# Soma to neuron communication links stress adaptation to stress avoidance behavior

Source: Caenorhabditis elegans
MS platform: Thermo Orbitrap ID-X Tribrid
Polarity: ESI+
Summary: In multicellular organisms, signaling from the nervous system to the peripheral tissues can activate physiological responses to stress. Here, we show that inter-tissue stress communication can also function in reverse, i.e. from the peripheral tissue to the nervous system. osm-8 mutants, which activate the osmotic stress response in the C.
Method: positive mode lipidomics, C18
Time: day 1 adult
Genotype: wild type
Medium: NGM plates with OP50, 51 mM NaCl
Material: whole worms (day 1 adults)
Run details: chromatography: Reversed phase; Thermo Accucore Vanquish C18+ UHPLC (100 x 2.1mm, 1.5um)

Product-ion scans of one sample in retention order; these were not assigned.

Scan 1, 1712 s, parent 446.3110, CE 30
M/Z|Abundance
59.0604|385
88.1120|1000
123.0798|306
278.7396|324
394.7681|277

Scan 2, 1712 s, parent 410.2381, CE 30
M/Z|Abundance
61.4432|952
90.5496|970
120.0358|990
161.9088|1000

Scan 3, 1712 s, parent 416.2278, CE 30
M/Z|Abundance
88.1121|1000
102.1275|472
105.0123|383
321.7299|363

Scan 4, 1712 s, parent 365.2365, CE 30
M/Z|Abundance
59.0602|1000
64.8554|442
112.7048|485
124.5503|538
125.1345|501
135.5953|558

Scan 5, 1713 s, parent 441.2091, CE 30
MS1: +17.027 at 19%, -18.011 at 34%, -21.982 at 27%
M/Z|Abundance
72.4664|869
163.9887|901
222.8139|1000
238.4577|944
325.5885|997

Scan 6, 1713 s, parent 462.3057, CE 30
M/Z|Abundance
59.0602|1000
62.9511|430
88.1118|998
97.0647|543
97.0935|471
102.1277|597
123.0809|530

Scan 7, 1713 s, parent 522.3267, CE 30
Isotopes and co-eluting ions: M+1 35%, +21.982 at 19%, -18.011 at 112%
M/Z|Abundance
60.4515|723
68.6643|633
75.1216|703
82.6089|590
88.1120|1000
97.6492|645
115.0743|773
130.3857|590
196.9744|678
309.5517|817

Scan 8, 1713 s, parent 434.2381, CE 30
M/Z|Abundance
72.9208|362
74.0964|869
88.1120|1000
101.0602|310
136.0007|302
150.1972|294

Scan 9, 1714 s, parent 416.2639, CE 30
M/Z|Abundance
59.0604|539
67.4887|550
79.5996|483
83.8208|562
88.1119|1000
152.5216|453
164.2739|528

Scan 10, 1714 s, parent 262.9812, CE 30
M/Z|Abundance
69.5275|170
104.9919|1000
113.0734|173
132.1383|264
257.5161|159

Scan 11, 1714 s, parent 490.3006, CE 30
M/Z|Abundance
57.8097|375
66.0434|357
69.4333|399
70.1347|338
85.4230|402
88.1120|1000
88.5597|338
101.0605|345

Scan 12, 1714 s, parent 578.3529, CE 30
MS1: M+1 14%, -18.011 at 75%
M/Z|Abundance
88.1116|971
97.0645|1000
139.0205|617
496.5284|665

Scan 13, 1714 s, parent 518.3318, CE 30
M/Z|Abundance
60.5472|637
80.3373|643
85.7579|609
88.1117|1000
94.6319|651
154.3544|741
191.5982|665
379.2112|748

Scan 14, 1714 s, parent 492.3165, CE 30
M/Z|Abundance
59.0604|635
61.0345|565
74.0963|1000
88.1119|904

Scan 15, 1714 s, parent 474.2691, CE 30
M/Z|Abundance
74.0964|595
88.1117|1000
122.0327|527
139.0742|581
332.1180|609

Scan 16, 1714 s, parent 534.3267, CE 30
M/Z|Abundance
59.0602|1000
60.9771|955
88.1121|915
99.0439|815
107.0864|874

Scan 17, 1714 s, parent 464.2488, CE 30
M/Z|Abundance
97.0644|1000
113.0594|759
150.8904|652
339.7790|613
437.1200|697

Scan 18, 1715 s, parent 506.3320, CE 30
M/Z|Abundance
88.1119|1000
97.0642|521
99.0438|536
123.0802|528
454.7517|386

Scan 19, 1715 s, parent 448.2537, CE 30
M/Z|Abundance
88.1119|1000
97.0651|309
99.0441|285
100.0075|208

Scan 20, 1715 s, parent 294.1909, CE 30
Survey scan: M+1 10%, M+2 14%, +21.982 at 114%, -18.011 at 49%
M/Z|Abundance
80.0962|809
85.0802|821
141.0147|797
153.0242|896
169.1411|951
186.8427|892
199.9500|891
213.2598|1000
217.8245|918
244.0464|924

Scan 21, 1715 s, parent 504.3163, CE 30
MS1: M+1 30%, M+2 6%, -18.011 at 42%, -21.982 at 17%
M/Z|Abundance
56.9444|370
59.0603|478
74.9510|345
88.1119|1000
113.0597|463
118.9121|350
203.0695|355

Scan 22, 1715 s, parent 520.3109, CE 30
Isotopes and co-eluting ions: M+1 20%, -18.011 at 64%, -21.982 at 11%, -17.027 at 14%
M/Z|Abundance
59.0254|896
70.0081|796
97.0644|865
102.1274|936
103.1355|811
136.9633|1000

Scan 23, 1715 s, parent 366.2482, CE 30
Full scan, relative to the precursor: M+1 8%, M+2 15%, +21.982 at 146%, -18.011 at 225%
M/Z|Abundance
64.0931|984
152.1561|844
188.0638|955
195.9667|1000

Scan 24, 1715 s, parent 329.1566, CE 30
M/Z|Abundance
50.7747|965
53.6517|952
73.5590|1000
113.9168|905

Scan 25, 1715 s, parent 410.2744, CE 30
M/Z|Abundance
58.7236|771
131.0694|1000

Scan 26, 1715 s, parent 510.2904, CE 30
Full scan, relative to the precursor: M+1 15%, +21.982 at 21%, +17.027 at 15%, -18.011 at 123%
M/Z|Abundance
59.7613|781
90.2498|893
121.1002|1000
230.6284|906

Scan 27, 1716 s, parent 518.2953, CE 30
M/Z|Abundance
88.1117|1000
136.0298|698
203.8828|787
222.8205|791
458.4300|792

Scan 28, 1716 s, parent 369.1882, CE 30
M/Z|Abundance
63.6166|957
84.7693|786
87.8195|861
123.0803|1000
249.4662|784
342.9732|861

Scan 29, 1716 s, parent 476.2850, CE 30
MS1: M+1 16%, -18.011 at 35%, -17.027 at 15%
M/Z|Abundance
59.0604|748
88.1119|1000
99.0439|730
102.1271|757
227.9162|712

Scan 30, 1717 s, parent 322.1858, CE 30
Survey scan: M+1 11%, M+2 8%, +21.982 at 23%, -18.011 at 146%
M/Z|Abundance
56.3744|988
77.5565|998
99.0432|1000
198.2727|916
258.5500|923

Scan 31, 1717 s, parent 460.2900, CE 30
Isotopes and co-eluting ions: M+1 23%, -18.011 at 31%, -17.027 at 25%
M/Z|Abundance
59.0604|480
61.0834|448
88.1117|1000
102.1276|425
119.0853|515
135.9154|420
379.9442|442

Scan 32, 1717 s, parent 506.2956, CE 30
M/Z|Abundance
84.8800|479
88.1116|1000
97.0648|647
106.8445|487

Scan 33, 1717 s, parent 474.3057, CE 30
M/Z|Abundance
55.0811|480
88.1120|1000
90.1257|523
260.7704|488

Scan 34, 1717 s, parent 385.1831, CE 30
M/Z|Abundance
66.8954|530
77.0854|518
97.0649|743
109.0650|643
119.9778|555
123.0422|1000
188.0567|561
364.2154|580

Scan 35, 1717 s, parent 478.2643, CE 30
M/Z|Abundance
68.9403|591
88.1116|674
97.0647|1000
99.0436|688
123.0806|713

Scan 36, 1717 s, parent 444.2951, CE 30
M/Z|Abundance
74.0964|372
88.1119|1000
102.1272|456
169.9760|307
185.1141|306
202.2045|332

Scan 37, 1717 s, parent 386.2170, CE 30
M/Z|Abundance
64.1518|353
66.4646|317
75.6293|271
88.1122|1000
90.4258|286
120.1804|291
185.2234|270

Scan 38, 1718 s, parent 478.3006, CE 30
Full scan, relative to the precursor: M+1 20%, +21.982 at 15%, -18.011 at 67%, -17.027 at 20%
M/Z|Abundance
88.0849|831
88.1123|931
97.0647|856
99.0438|978
367.3350|1000
390.9176|789

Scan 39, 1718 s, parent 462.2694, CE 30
M/Z|Abundance
80.9384|294
81.0646|302
88.1119|1000
97.0649|383
99.0434|446
102.1281|471
121.0646|338
123.0802|430
236.9106|284
415.0469|321

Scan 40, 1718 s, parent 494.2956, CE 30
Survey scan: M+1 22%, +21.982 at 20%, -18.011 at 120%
M/Z|Abundance
63.2853|990
65.4844|748
65.6749|786
146.7548|801
162.2108|797
182.9952|1000
199.2632|877
200.0536|704
205.4412|940

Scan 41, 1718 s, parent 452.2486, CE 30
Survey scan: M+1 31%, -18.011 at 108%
M/Z|Abundance
54.0591|1000
66.0583|927
97.0656|842
432.4629|866

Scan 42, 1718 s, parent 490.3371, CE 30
M/Z|Abundance
59.0604|595
59.9924|431
88.1120|1000
245.2802|335
313.9531|403
463.4042|405

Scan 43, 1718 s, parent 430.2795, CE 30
M/Z|Abundance
85.4700|563
88.1122|1000
140.6276|508
180.3295|478

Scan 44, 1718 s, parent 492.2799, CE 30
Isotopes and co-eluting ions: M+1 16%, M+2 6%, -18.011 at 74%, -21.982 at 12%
M/Z|Abundance
59.0603|1000
88.1120|649
188.1962|480
209.8169|559
276.2375|486

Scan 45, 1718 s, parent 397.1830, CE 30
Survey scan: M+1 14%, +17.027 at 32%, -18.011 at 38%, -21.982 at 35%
M/Z|Abundance
77.7864|577
86.1607|713
100.5028|693
104.6413|569
107.0056|588
209.0778|1000
366.6144|623

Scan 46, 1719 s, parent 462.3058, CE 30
M/Z|Abundance
59.0601|558
61.0061|434
81.9816|418
88.1121|1000
97.0651|484
99.0437|563
110.8762|412
113.0595|542
362.9823|546

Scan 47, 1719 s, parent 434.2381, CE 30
M/Z|Abundance
74.0964|1000
88.1119|838
99.0440|604
123.0795|453
224.1053|518

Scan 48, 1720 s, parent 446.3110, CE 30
M/Z|Abundance
70.9543|305
88.0323|289
88.1119|1000
101.0594|287
102.1277|371
162.0656|324
285.6947|290

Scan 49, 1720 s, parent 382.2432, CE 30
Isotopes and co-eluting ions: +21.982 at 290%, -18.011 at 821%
M/Z|Abundance
94.5268|907
95.4811|1000
360.8607|910

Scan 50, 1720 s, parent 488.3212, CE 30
M/Z|Abundance
88.1121|1000
100.0633|445
203.1424|498
215.8769|472
460.2801|525

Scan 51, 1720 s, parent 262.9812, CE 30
M/Z|Abundance
75.7826|193
83.4977|179
90.4326|235
99.0800|256
104.9918|1000
167.9379|223
180.4919|202

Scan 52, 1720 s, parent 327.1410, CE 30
M/Z|Abundance
69.6583|905
101.7054|1000
109.0658|905
179.0309|789

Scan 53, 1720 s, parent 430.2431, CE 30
M/Z|Abundance
59.2025|363
68.6891|378
85.4616|492
88.1116|1000
88.7431|389
102.1271|445
117.7433|381
207.3241|368
233.3562|388

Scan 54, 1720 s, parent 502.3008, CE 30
M/Z|Abundance
88.1124|1000
102.1272|731
319.6935|723
387.7206|768

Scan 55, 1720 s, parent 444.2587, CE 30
M/Z|Abundance
88.1121|1000
118.7143|519
154.6081|568
319.4750|560

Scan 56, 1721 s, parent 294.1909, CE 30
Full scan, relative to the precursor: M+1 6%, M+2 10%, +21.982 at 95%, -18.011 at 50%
M/Z|Abundance
50.0451|913
84.7837|875
147.1159|1000
290.6227|988

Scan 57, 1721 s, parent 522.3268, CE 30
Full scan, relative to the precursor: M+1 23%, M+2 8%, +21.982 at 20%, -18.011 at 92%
M/Z|Abundance
59.0602|913
97.0647|1000
113.0598|928
470.9234|684

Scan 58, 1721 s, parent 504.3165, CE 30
M/Z|Abundance
88.1121|1000
97.0642|409
123.0799|420
483.9602|376

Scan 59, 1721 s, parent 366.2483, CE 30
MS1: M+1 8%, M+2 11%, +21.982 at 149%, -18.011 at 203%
M/Z|Abundance
108.8895|914
118.1117|842
137.1797|951
327.9071|1000

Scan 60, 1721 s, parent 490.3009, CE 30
M/Z|Abundance
59.0604|764
88.1116|1000
97.0642|817
137.6205|523

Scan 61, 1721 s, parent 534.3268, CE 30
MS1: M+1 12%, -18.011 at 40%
M/Z|Abundance
60.8577|813
69.4143|856
72.1928|914
89.2600|909
111.0444|925
139.6923|1000
210.3260|924
269.9017|919

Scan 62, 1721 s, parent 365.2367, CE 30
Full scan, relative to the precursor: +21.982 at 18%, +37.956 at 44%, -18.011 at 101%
M/Z|Abundance
59.0603|1000
186.8321|922
245.1097|979
255.2169|866
267.0183|805

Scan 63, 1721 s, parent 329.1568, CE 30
M/Z|Abundance
84.0064|903
85.9144|1000
139.6527|850
236.2156|901

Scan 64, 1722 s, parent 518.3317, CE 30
M/Z|Abundance
61.9341|541
88.1120|1000
107.9773|520
127.9455|511
144.1816|524
149.9406|465
358.6832|513

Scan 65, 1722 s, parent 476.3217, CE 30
M/Z|Abundance
59.0603|730
74.0964|848
88.1117|1000
97.0649|961
99.0442|868
102.1277|810
203.1070|645

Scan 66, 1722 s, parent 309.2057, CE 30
M/Z|Abundance
77.1954|891
81.5078|874
84.2432|949
99.7315|949
154.6011|959
166.4482|1000

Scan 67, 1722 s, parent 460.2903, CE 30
M/Z|Abundance
70.9536|666
88.1119|1000
102.1279|789
136.1517|527

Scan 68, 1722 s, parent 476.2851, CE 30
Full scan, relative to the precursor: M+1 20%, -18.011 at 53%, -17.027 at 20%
M/Z|Abundance
59.0601|808
82.5409|635
88.1120|1000
97.1831|572
123.0807|872
250.4720|576

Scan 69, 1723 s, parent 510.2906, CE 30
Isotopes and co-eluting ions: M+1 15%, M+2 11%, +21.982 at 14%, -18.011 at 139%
M/Z|Abundance
64.7377|806
89.3280|847
141.7377|835
148.4962|1000

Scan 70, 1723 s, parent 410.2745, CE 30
M/Z|Abundance
52.1681|876
55.0193|1000
57.3856|747
60.0670|717
104.6062|777
123.0798|879
190.6053|855

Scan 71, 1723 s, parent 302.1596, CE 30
M/Z|Abundance
52.7253|935
99.0448|1000
169.8936|960

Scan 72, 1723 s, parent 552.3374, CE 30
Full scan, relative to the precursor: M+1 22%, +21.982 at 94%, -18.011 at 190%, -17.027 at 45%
M/Z|Abundance
97.0644|1000
101.1072|891
216.7472|969
238.9995|824
472.0389|905

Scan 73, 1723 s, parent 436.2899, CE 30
M/Z|Abundance
74.0965|1000
99.0437|686
125.0952|661
138.1612|588
147.0538|526

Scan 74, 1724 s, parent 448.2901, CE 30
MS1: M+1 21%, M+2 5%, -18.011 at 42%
M/Z|Abundance
88.1120|1000
105.9905|173
214.1718|171
220.0936|194

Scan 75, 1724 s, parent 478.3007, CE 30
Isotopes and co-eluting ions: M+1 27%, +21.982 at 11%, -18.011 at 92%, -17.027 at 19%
M/Z|Abundance
59.0603|795
97.0657|601
99.0441|1000
128.8922|640
165.8436|684

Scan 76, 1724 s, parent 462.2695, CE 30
M/Z|Abundance
88.1118|1000
95.0856|424
99.0438|430
102.1276|682
109.0640|433
123.0802|964
127.8900|406
246.9292|496
404.8824|420

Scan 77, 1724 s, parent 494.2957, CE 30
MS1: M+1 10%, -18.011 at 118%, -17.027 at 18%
M/Z|Abundance
80.2924|1000
219.4891|771

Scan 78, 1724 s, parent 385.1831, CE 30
M/Z|Abundance
88.1111|914
109.0647|1000
123.0422|610
123.0806|865
131.9632|577
303.8351|470
373.7505|588

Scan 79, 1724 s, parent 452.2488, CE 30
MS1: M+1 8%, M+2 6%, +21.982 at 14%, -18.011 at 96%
M/Z|Abundance
76.8797|1000
80.9843|889
267.1537|885
332.0108|915
426.1425|865

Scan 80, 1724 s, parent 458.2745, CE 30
M/Z|Abundance
59.0603|581
88.1120|1000
255.0910|530
266.2807|453
343.4041|486
346.3717|458
381.4714|461

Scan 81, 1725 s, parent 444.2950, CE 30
M/Z|Abundance
50.7406|564
63.0207|472
88.1120|1000
113.5300|481
359.8945|525

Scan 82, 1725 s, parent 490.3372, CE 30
M/Z|Abundance
53.3536|271
75.1930|287
88.1119|1000
144.6627|230
260.0750|261
341.2061|267

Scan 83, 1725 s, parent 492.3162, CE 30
M/Z|Abundance
85.9802|1000
97.0648|851
125.9906|818
135.8692|895

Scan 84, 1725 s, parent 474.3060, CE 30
M/Z|Abundance
59.0599|351
70.0840|340
74.0205|368
74.0962|525
88.1118|1000
89.8925|368
298.1918|335

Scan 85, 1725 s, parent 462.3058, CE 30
M/Z|Abundance
83.0062|315
88.1120|1000
99.0432|428
101.0591|308
102.1273|427
349.1642|302

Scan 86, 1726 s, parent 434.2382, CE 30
M/Z|Abundance
74.0966|785
82.0243|590
88.1121|1000
113.0596|558
123.0806|851
236.8805|517
350.2944|611

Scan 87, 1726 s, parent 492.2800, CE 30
M/Z|Abundance
56.3757|493
59.0602|630
68.7170|538
74.0963|1000
97.0649|643
104.2823|520

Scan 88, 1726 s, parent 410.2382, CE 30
M/Z|Abundance
62.5583|832
86.3261|831
177.9917|1000
243.4741|747
251.1586|919
264.4690|877

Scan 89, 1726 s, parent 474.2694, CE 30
M/Z|Abundance
74.0966|380
88.1120|1000
99.0434|345
196.9003|342

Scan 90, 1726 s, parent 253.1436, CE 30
M/Z|Abundance
56.0571|615
123.0796|1000

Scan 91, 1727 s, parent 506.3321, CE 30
M/Z|Abundance
59.0604|353
88.1117|1000
97.0643|551
99.0439|622
115.0757|348
123.0807|444
162.8464|340
167.0707|345

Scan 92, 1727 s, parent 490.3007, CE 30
M/Z|Abundance
59.0604|509
74.0962|503
88.1115|1000
99.0440|511
123.0801|455
223.0953|445
340.8705|462
409.2296|385

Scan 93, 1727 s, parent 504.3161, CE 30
M/Z|Abundance
59.0602|636
88.1119|1000
97.0647|516
102.1277|494
123.0799|555
261.2934|604
415.8573|408

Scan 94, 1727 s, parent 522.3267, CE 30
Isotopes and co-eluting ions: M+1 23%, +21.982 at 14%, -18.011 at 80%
M/Z|Abundance
88.1119|1000
97.0648|654
128.9522|520
336.7227|535

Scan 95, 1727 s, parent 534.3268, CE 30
M/Z|Abundance
74.0960|1000
81.8924|870
88.1117|979
97.0642|938
107.8655|931
283.7553|811

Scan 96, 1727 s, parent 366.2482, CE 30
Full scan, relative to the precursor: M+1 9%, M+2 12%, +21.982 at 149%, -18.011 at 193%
M/Z|Abundance
69.6460|793
75.5789|964
78.6133|843
80.8061|866
123.6675|919
132.3091|983
202.2241|1000

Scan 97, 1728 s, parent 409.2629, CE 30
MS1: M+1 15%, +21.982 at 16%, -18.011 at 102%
M/Z|Abundance
60.0140|978
69.9644|958
76.9257|916
82.9028|935
84.9093|963
123.0798|1000

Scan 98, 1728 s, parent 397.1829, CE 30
M/Z|Abundance
64.3035|765
78.1526|786
81.1849|835
90.6305|705
101.2938|1000
108.0789|801
209.0790|950
286.4317|777

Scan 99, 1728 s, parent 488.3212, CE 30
M/Z|Abundance
59.0600|367
69.0361|273
71.9102|271
88.1121|1000
108.0252|296

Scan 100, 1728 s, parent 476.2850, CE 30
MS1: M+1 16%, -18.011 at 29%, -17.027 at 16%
M/Z|Abundance
59.0605|761
74.0957|795
88.1119|1000
91.9667|611
97.0653|746
169.7948|724
202.8112|757

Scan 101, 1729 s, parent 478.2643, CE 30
M/Z|Abundance
57.9996|751
59.0602|1000
227.2285|766
293.2770|959

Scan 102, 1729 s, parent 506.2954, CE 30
M/Z|Abundance
59.0599|312
88.1118|1000
113.0598|532
122.4286|388
187.3048|356

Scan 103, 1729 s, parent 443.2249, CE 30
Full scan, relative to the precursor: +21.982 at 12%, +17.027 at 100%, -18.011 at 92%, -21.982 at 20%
M/Z|Abundance
115.9792|814
232.0154|903
391.2230|1000
418.7115|853

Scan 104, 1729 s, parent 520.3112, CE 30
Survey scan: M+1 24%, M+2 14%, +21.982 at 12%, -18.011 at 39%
M/Z|Abundance
88.1116|1000
242.3455|693
478.9857|687

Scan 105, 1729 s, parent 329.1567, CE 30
M/Z|Abundance
162.0218|779
167.1641|769
255.1215|898
329.1574|1000

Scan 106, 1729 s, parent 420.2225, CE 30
M/Z|Abundance
57.6795|552
88.1117|920
95.7920|603
97.0649|578
99.0434|1000

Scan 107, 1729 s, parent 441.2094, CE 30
M/Z|Abundance
63.6161|1000
66.5598|851
69.1468|906
85.9885|944
122.7607|914
124.2615|835
274.4437|965
366.5486|865

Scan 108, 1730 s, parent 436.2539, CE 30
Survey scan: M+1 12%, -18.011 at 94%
M/Z|Abundance
74.0964|1000
97.0646|797
99.0445|788
139.1434|781
198.2086|577
249.9256|668
260.9702|747
423.0776|637

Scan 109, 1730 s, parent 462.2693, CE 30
M/Z|Abundance
52.0584|524
88.1117|1000
97.0644|966
99.0439|728
102.1273|965

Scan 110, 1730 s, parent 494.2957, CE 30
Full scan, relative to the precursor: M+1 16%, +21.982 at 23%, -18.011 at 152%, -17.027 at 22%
M/Z|Abundance
59.0603|941
99.0443|858
348.0044|933
477.3122|1000

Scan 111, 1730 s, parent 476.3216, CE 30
M/Z|Abundance
59.0601|625
74.0964|761
97.0649|510
123.0807|1000
211.9343|653
222.1020|651

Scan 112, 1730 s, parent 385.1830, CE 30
M/Z|Abundance
56.2636|935
71.5678|836
72.5817|796
91.4141|898
99.0434|840
204.9478|856
216.7194|717
282.4513|788
310.6032|1000

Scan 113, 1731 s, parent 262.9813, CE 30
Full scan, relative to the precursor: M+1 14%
M/Z|Abundance
61.2690|227
74.9425|192
89.5383|196
103.9833|261
104.9921|1000
105.4271|229

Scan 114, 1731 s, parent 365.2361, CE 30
M/Z|Abundance
51.4289|1000
64.3790|835
94.2735|885
106.7498|938
110.8250|986
136.9078|924
158.6681|822
165.2461|871
185.5415|957
270.6222|884

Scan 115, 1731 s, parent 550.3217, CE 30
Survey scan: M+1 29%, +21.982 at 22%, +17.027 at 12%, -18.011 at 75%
M/Z|Abundance
94.0729|951
112.1382|912
296.7570|966
350.3316|1000

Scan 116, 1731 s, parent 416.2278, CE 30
M/Z|Abundance
74.0963|496
88.1120|1000
102.1275|750
263.2145|457

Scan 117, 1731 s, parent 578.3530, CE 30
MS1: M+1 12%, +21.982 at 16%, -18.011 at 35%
M/Z|Abundance
67.3244|829
85.2926|865
112.7271|889
114.6712|878
158.6915|931
278.7401|1000
326.1642|949

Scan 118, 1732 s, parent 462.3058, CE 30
M/Z|Abundance
59.0606|559
88.1121|1000
97.0646|662
102.1265|603
123.0803|658
